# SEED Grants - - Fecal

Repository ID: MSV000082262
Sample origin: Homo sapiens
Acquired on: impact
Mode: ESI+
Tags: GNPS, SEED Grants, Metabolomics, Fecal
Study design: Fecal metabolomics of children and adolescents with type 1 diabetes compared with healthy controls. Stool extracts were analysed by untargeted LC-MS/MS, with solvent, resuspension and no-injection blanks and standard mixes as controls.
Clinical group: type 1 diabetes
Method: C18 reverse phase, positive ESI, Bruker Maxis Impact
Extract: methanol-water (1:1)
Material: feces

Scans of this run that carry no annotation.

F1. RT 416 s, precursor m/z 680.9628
89.0635:52 133.0914:100 144.0834:27 166.0979:24 177.1202:55 247.2170:71 291.2449:54 407.2235:24 451.2501:26 677.4750:27

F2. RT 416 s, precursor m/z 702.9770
89.0634:54 133.0915:100 144.0835:31 166.0977:27 177.1202:53 221.1490:20 247.2167:67 291.2452:60 407.2241:21 451.2510:27

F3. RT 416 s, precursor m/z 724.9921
89.0634:55 121.0698:21 133.0916:100 144.0836:35 166.0979:28 177.1200:61 247.2172:67 291.2446:52 407.2238:22 721.5049:24

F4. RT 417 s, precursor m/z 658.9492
89.0634:57 121.0699:30 133.0918:100 144.0834:30 166.0983:21 177.1201:53 247.2172:69 291.2453:49 407.2227:27 451.2503:32

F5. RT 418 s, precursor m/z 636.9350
89.0635:60 121.0699:34 133.0915:100 144.0834:32 177.1204:53 247.2165:79 291.2450:54 407.2228:29 451.2502:31 633.4471:40

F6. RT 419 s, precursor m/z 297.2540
81.0728:34 93.0729:15 95.0894:55 107.0886:14 109.1045:27 121.1061:15 135.1228:24 155.1486:28 169.1287:100 245.0800:22

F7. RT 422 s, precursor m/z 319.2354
81.0711:7 109.0745:6 121.1050:6 135.1236:7 159.1225:8 189.0505:6 227.0636:6 245.0789:13 317.2144:9 319.2363:100

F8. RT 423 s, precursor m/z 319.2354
81.0722:5 93.0715:3 95.0884:3 105.0728:3 107.0877:3 123.0964:3 135.1211:3 147.1233:4 317.2182:5 319.2356:100

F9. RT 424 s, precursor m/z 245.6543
105.0734:29 107.0896:53 121.1056:35 133.1047:34 159.1214:37 161.1381:38 207.1297:93 216.1364:42 225.1388:100 234.1461:29

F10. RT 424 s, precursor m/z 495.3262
95.0885:4 98.9873:34 133.0908:6 155.0156:100 173.0270:10 229.0540:7 241.2245:8 431.2610:4 449.2726:10 495.3278:8

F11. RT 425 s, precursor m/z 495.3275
89.0623:7 98.9876:30 133.0907:8 155.0159:100 165.0965:7 173.0267:9 241.2248:9 449.2738:9 493.3323:6 495.3286:21

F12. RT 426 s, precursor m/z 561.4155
85.1051:1 89.0630:3 133.0905:4 144.0825:1 166.0964:1 177.1185:2 291.2411:1 559.3691:2 559.4094:2 561.4192:100
